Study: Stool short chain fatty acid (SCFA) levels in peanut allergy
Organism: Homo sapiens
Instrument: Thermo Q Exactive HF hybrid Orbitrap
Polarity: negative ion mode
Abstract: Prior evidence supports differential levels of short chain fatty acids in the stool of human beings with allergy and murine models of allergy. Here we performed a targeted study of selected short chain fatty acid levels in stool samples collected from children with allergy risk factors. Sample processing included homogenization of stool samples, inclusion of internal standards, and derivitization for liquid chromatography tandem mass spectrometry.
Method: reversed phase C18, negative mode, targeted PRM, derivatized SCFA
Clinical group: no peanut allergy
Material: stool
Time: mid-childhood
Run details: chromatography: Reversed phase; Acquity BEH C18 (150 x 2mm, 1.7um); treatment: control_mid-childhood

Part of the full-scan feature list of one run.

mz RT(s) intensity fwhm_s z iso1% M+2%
313.8802 496 6.2e3 2 - - -
182.9875 497 7.9e3 20 - - -
197.9222 497 6.3e3 10 - - -
299.1318 497 1.4e4 7 - - -
290.9028 497 9.9e3 23 - - -
327.9735 497 7.2e3 3 - - -
282.9492 497 6.4e3 3 - - -
201.0759 497 6.2e3 3 - - -
174.9962 497 1.5e4 2 - - -
181.0155 497 9.4e3 4 - - -
198.0784 497 6.9e3 27 - - -
322.8926 497 6.2e3 2 - - -
157.0494 497 1.1e4 57 - - -
455.0517 497 8.3e3 2 - - -
187.9409 497 7.3e3 3 - - -
154.9453 497 6.6e3 2 - - -
241.8820 498 1.5e4 43 - - -
297.1162 498 3.0e4 5 - - -
241.8915 498 2.4e4 60 - - -
224.9207 498 1.2e4 55 - - -
353.1425 498 8.3e3 7 - - -
235.8617 498 8.2e3 13 - - -
249.9341 498 8.1e3 27 - - -
190.8874 498 7.1e3 8 - - -
263.8890 498 6.8e3 3 - - -
324.0601 498 6.7e3 7 - - -
296.1475 498 6.3e3 3 - - -
285.1340 498 6.3e3 6 - - -
451.0400 498 6.2e3 2 - - -
361.0706 498 2.5e4 3 - - -
209.8330 498 1.7e4 60 - - -
461.0688 498 1.7e4 3 - - -
299.0259 498 1.6e4 3 - - -
326.0910 498 1.0e4 2 - - -
363.0421 498 7.4e3 2 - - -
252.9962 499 1.6e4 59 - - -
388.0895 499 1.5e4 3 - - -
383.0525 499 1.3e4 3 - - -
363.0676 499 8.5e3 2 - - -
210.0400 499 7.9e3 8 - - -
162.8379 499 6.6e3 40 - - -
309.8560 499 6.2e3 3 - - -
222.8853 499 1.6e4 60 - - -
199.8987 499 1.6e4 35 - - -
229.1075 499 1.6e4 41 - - -
369.9052 499 8.3e3 57 - - -
280.0935 499 7.9e3 2 - - -
387.8758 499 6.7e3 9 - - -
332.9218 499 1.5e4 51 - - -
335.0931 499 8.7e3 7 - - -
313.0279 499 7.9e3 9 - - -
181.9309 499 7.6e3 10 - - -
324.8819 499 1.2e4 59 - - -
315.8329 499 6.4e3 4 - - -
411.8542 500 7.3e3 8 - - -
187.9408 500 6.4e3 3 - - -
366.9303 500 6.4e3 2 - - -
337.8886 500 8.4e3 18 - - -
432.8647 500 8.4e3 56 - - -
327.9734 500 6.5e3 8 - - -
225.1673 500 8.2e3 9 - - -
391.0442 501 1.3e4 9 - - -
266.9941 501 6.9e3 17 - - -
170.8321 501 6.3e3 10 - - -
389.8912 501 8.7e3 28 - - -
371.1165 501 7.7e3 9 - - -
349.1764 501 7.5e3 2 - - -
412.1489 501 7.1e3 3 - - -
369.8603 501 6.2e3 4 - - -
185.0809 502 1.4e4 14 - - -
358.1408 502 2.3e4 19 - - -
310.8616 502 6.5e3 4 - - -
425.1249 502 1.6e4 19 - - -
274.9599 502 8.3e3 30 - - -
324.9421 502 6.4e3 4 - - -
352.9116 502 6.3e3 11 - - -
177.9045 503 6.6e3 9 - - -
359.1333 503 6.1e3 7 - - -
341.1059 503 1.7e4 14 - - -
257.1390 503 1.5e4 7 - - -
165.8932 503 1.3e4 59 - - -
160.8408 503 8.2e3 25 - - -
154.9893 503 7.7e3 11 - - -
237.9554 503 6.9e3 2 - - -
261.0586 503 1.5e4 7 - - -
316.1972 503 1.2e4 3 - - -
479.1327 503 7.5e3 4 - - -
309.8696 503 7.4e3 24 - - -
459.8838 503 7.1e3 7 - - -
182.9204 503 6.2e3 6 - - -
207.0654 504 1.3e4 11 - - -
318.9516 504 7.5e3 3 - - -
225.9150 504 6.8e3 17 - - -
283.0853 504 7.1e3 9 - - -
464.8779 504 6.3e3 9 - - -
385.9754 504 1.4e4 3 - - -
486.1372 504 8.4e3 2 - - -
259.1546 504 1.6e4 6 - - -
392.8693 504 7.8e3 59 - - -
433.8703 505 1.9e4 59 - - -
245.1025 505 8.3e3 38 - - -
165.9295 505 6.9e3 2 - - -
325.1111 505 1.6e4 8 - - -
291.8833 505 1.4e4 46 - - -
229.0711 505 7.7e3 14 - - -
243.1596 505 9.5e3 10 - - -
229.1438 505 8.8e3 25 - - -
285.1340 505 7.0e3 2 - - -
169.0495 505 6.9e3 16 - - -
153.8674 505 6.1e3 19 - - -
235.9900 505 8.5e3 18 - - -
391.1759 506 9.8e3 6 - - -
417.1162 506 8.7e3 2 - - -
162.0185 506 6.6e3 6 - - -
345.8637 506 6.2e3 8 - - -
189.0759 506 6.7e3 9 - - -
365.8883 506 8.1e3 4 - - -
238.0463 507 1.7e4 6 - - -
168.9478 507 6.4e3 7 - - -
330.1458 507 6.4e3 10 - - -
412.1489 507 9.9e3 2 - - -
345.1702 507 9.4e3 6 - - -
215.0666 507 6.1e3 4 - - -
353.1424 507 1.8e4 5 - - -
479.1327 508 8.3e3 7 - - -
197.9222 508 7.0e3 6 - - -
446.0293 508 1.5e4 3 - - -
358.0572 508 1.4e4 2 - - -
396.9891 508 1.0e4 3 - - -
470.9688 508 9.7e3 2 - - -
491.0264 508 9.5e3 2 - - -
400.0237 508 8.8e3 3 - - -
288.9142 508 8.5e3 51 - - -
482.0787 508 8.4e3 2 - - -
347.1013 508 8.2e3 2 - - -
151.0388 508 7.3e3 31 - - -
283.0853 508 7.1e3 47 - - -
235.8615 508 7.1e3 3 - - -
450.1666 508 6.8e3 2 - - -
283.0642 508 6.7e3 5 - - -
176.8162 508 6.6e3 5 - - -
252.8831 508 6.2e3 4 - - -
436.0734 508 1.9e4 3 - - -
306.0727 508 1.8e4 3 - - -
404.0627 508 1.6e4 3 - - -
398.0753 508 1.2e4 3 - - -
418.0344 508 1.2e4 3 - - -
263.8890 508 7.6e3 12 - - -
364.0915 508 7.3e3 2 - - -
231.0868 508 6.8e3 13 - - -
398.0659 508 6.2e3 2 - - -
430.0563 509 1.2e4 3 - - -
301.0960 509 9.9e3 2 - - -
430.9278 509 7.5e3 16 - - -
398.9868 509 7.1e3 3 - - -
299.1319 509 1.2e4 5 - - -
234.1575 509 6.1e3 10 - - -
201.0760 509 7.2e3 35 - - -
356.9404 509 6.3e3 4 - - -
243.9556 509 7.9e3 47 - - -
215.0090 510 2.4e4 3 - - -
267.8476 510 1.3e4 59 - - -
265.8895 510 1.9e4 61 - - -
174.9962 510 1.6e4 14 - - -
359.8706 510 1.3e4 61 - - -
292.8701 510 1.3e4 59 - - -
271.1184 510 7.3e3 19 - - -
164.0454 510 6.7e3 8 - - -
181.0155 510 9.9e3 14 - - -
309.8791 510 1.5e4 60 - - -
356.1615 510 8.9e3 20 - - -
426.8477 510 7.6e3 13 - - -
350.9232 510 7.3e3 18 - - -
186.9383 510 6.9e3 24 - - -
294.1093 511 1.5e4 3 - - -
328.1302 511 6.4e3 2 - - -
292.9085 511 1.2e4 59 - - -
331.1547 512 1.3e4 7 - - -
373.1686 512 7.3e3 14 - - -
197.0809 512 7.8e3 20 - - -
255.1234 512 2.2e4 12 - - -
259.1183 512 7.9e3 54 - - -
323.9000 513 6.4e3 3 - - -
283.1006 513 6.4e3 9 - - -
365.8884 513 8.6e3 9 - - -
174.9974 513 7.8e3 2 - - -
275.9057 513 7.2e3 50 - - -
369.8605 513 7.0e3 3 - - -
351.9005 513 6.9e3 5 - - -
352.8532 514 2.0e4 62 - - -
200.1283 514 6.2e3 9 - - -
274.1445 514 1.1e4 3 - - -
167.8356 514 9.5e3 57 - - -
189.8697 514 6.2e3 4 - - -
297.1162 514 2.4e4 7 - - -
257.8187 514 1.3e4 59 - - -
463.8953 514 1.1e4 60 - - -
162.0185 514 7.7e3 7 - - -
154.9893 514 7.1e3 18 - - -
236.9785 514 7.8e3 9 - - -
366.9302 515 7.5e3 8 - - -
169.8326 516 8.5e3 56 - - -
385.1324 516 7.2e3 35 - - -
318.9517 516 6.7e3 4 - - -
398.8861 516 7.6e3 53 - - -
261.8920 517 9.3e3 58 - - -
363.8691 517 9.9e3 59 - - -
271.1548 517 8.4e3 25 - - -
184.8944 517 6.1e3 2 - - -
208.9337 517 1.6e4 60 - - -
353.1424 517 1.8e4 9 - - -
182.9876 517 7.6e3 32 - - -
352.9116 518 7.0e3 9 - - -
265.9101 518 6.9e3 10 - - -
461.1588 518 6.1e3 4 - - -
371.1166 518 8.7e3 6 - - -
351.9006 518 6.3e3 5 - - -
176.8162 518 6.3e3 4 - - -
294.1093 518 1.1e4 3 - - -
299.1318 518 8.0e3 5 - - -
447.2208 519 1.7e4 15 - - -
165.9295 519 7.9e3 25 - - -
423.0822 519 6.9e3 3 - - -
215.0666 519 6.3e3 11 - - -
313.8801 519 6.1e3 6 - - -
310.1598 519 1.1e4 3 - - -
450.1011 519 7.2e3 3 - - -
255.8216 520 1.3e4 59 - - -
216.8980 520 7.1e3 9 - - -
263.8890 520 6.7e3 33 - - -
415.0596 520 6.6e3 12 - - -
237.8970 520 6.3e3 8 - - -
167.1066 520 1.8e4 17 - - -
268.8681 520 7.5e3 15 - - -
322.8926 520 6.9e3 4 - - -
237.1102 520 6.1e3 3 - - -
347.0720 520 2.2e4 15 - - -
174.9137 520 1.6e4 15 - - -
162.9113 520 1.0e4 60 - - -
409.1298 520 9.4e3 26 - - -
170.9843 520 9.3e3 58 - - -
316.8869 520 9.0e3 55 - - -
314.9236 520 8.6e3 36 - - -
235.8614 520 8.2e3 24 - - -
215.9258 520 8.1e3 11 - - -
267.8865 520 7.2e3 28 - - -
229.1439 520 6.9e3 8 - - -
178.8143 520 6.4e3 5 - - -
318.9517 520 6.2e3 6 - - -
247.0738 521 1.5e4 15 - - -
397.1298 521 6.7e3 6 - - -
387.8758 521 6.1e3 6 - - -
429.8590 521 1.3e4 60 - - -
175.0601 521 6.3e3 10 - - -
241.1318 521 9.0e3 3 - - -
169.0495 521 6.8e3 4 - - -
330.1458 522 1.0e4 8 - - -
162.0185 522 7.4e3 7 - - -
170.8322 522 6.8e3 41 - - -
174.9963 522 1.5e4 4 - - -
283.1006 522 8.4e3 10 - - -
180.0405 522 6.8e3 9 - - -
312.8847 522 6.6e3 5 - - -
369.8605 522 6.3e3 11 - - -
212.9101 522 6.2e3 9 - - -
209.0117 522 6.1e3 10 - - -
234.1575 523 6.6e3 20 - - -
198.0924 524 1.6e4 3 - - -
228.9935 524 8.3e3 30 - - -
249.9341 524 7.5e3 26 - - -
330.8987 524 1.6e4 58 - - -
341.1600 524 8.0e3 10 - - -
153.8674 524 7.0e3 16 - - -
259.9090 524 6.6e3 31 - - -
279.9543 524 6.3e3 12 - - -
386.1183 525 1.6e4 3 - - -
269.1391 525 9.9e3 16 - - -
309.8697 525 7.1e3 5 - - -
337.8886 525 7.0e3 9 - - -
225.9150 525 6.4e3 23 - - -
478.2991 525 1.1e4 2 - - -
361.2017 525 7.3e3 2 - - -
323.9000 525 6.3e3 4 - - -
164.0454 525 8.3e3 13 - - -
231.0868 525 6.8e3 24 - - -
425.1613 526 1.9e4 6 - - -
373.1499 526 1.6e4 8 - - -
433.1274 526 1.3e4 42 - - -
329.1602 526 6.7e3 4 - - -
156.9146 526 6.1e3 6 - - -
198.9218 526 6.1e3 5 - - -
411.1456 526 6.3e3 5 - - -
269.0558 526 1.1e4 17 - - -
295.0795 526 6.4e3 4 - - -
177.9046 526 6.9e3 9 - - -
280.0935 526 6.1e3 3 - - -
341.0550 527 9.7e3 14 - - -
197.9222 527 7.5e3 35 - - -
377.8665 527 7.2e3 23 - - -
298.8869 527 1.7e4 59 - - -
301.9179 527 1.4e4 59 - - -
181.0155 527 1.1e4 20 - - -
265.9101 527 7.4e3 15 - - -
244.8876 527 7.0e3 5 - - -
313.8801 527 6.4e3 5 - - -
174.9962 528 1.6e4 11 - - -
280.0880 528 9.4e3 16 - - -
235.9900 528 8.3e3 19 - - -
403.8779 528 7.4e3 37 - - -
152.9242 528 6.4e3 9 - - -
359.1702 528 9.6e3 11 - - -
293.8845 528 1.8e4 59 - - -
355.1945 528 1.5e4 32 - - -
213.1124 528 1.1e4 12 - - -
351.1922 528 7.9e3 3 - - -
387.8758 528 6.3e3 4 - - -
180.9291 528 9.3e3 6 - - -
185.0422 528 6.7e3 3 - - -
464.8780 528 6.7e3 35 - - -
271.1548 529 1.0e4 7 - - -
187.0602 529 7.1e3 11 - - -
264.8805 529 8.7e3 3 - - -
154.9950 529 7.9e3 55 - - -
267.8725 529 1.4e4 3 - - -
233.9659 529 8.6e3 3 - - -
365.8885 529 8.1e3 2 - - -
345.1703 530 1.0e4 5 - - -
198.0784 530 7.1e3 9 - - -
393.8933 530 6.8e3 13 - - -
175.0601 530 6.5e3 6 - - -
299.1592 530 6.5e3 19 - - -
266.9942 530 6.4e3 34 - - -
416.2287 530 9.2e3 3 - - -
168.9479 530 6.1e3 8 - - -
292.9864 530 8.5e3 57 - - -
273.1341 530 7.9e3 23 - - -
218.9696 530 7.4e3 27 - - -
209.9182 530 8.5e3 59 - - -
307.1184 530 7.8e3 3 - - -
200.1283 530 7.2e3 8 - - -
387.8758 531 6.5e3 18 - - -
257.1390 531 2.3e4 7 - - -
349.1087 531 1.2e4 5 - - -
212.9101 531 6.1e3 8 - - -
472.1580 532 2.1e4 3 - - -
366.9302 532 6.7e3 4 - - -
369.9464 532 6.2e3 2 - - -
426.8477 532 6.7e3 16 - - -
247.8896 532 7.0e3 31 - - -
425.1250 533 1.3e4 8 - - -
362.8740 533 9.7e3 43 - - -
294.1093 533 8.4e3 2 - - -
369.1737 533 6.4e3 10 - - -
396.8907 533 1.8e4 45 - - -
237.8970 533 6.7e3 20 - - -
371.1894 533 6.1e3 3 - - -
444.8906 533 8.4e3 48 - - -
183.9135 533 6.3e3 6 - - -
227.1282 533 1.3e4 10 - - -
420.8407 534 1.2e4 58 - - -
377.2177 534 7.2e3 11 - - -
203.0554 534 6.2e3 6 - - -
322.1403 534 2.0e4 3 - - -
173.0445 535 6.3e3 15 - - -
305.9172 535 9.7e3 59 - - -
166.0134 535 7.1e3 42 - - -
313.8801 535 6.6e3 4 - - -
424.9111 535 6.3e3 4 - - -
201.9053 535 1.8e4 58 - - -
257.1754 535 9.1e3 7 - - -
181.9366 535 7.9e3 19 - - -
449.1224 535 6.2e3 4 - - -
299.1485 536 2.2e4 56 - - -
244.8876 536 7.2e3 6 - - -
437.8480 536 6.9e3 37 - - -
324.9422 536 6.6e3 9 - - -
244.8970 536 7.6e3 24 - - -
178.8143 536 7.1e3 15 - - -
171.1016 536 6.1e3 3 - - -
203.0555 536 6.1e3 4 - - -
159.1015 536 1.7e4 14 - - -
469.1085 536 1.6e4 3 - - -
324.1721 536 1.5e4 3 - - -
365.8883 536 8.1e3 5 - - -
366.1433 537 9.9e3 53 - - -
314.1684 537 8.2e3 10 - - -
337.8886 537 7.4e3 13 - - -
182.9204 537 6.3e3 11 - - -
309.8697 537 6.2e3 9 - - -
361.2018 537 1.0e4 2 - - -
386.8619 537 7.6e3 50 - - -
174.9961 537 1.5e4 5 - - -
371.1167 538 1.6e4 4 - - -
425.1613 538 1.6e4 7 - - -
358.1772 538 2.8e4 7 - - -
305.0980 538 1.7e4 4 - - -
426.8478 539 7.0e3 7 - - -
285.1340 539 6.5e3 6 - - -
271.1185 539 6.4e3 5 - - -
299.0809 539 6.7e3 5 - - -
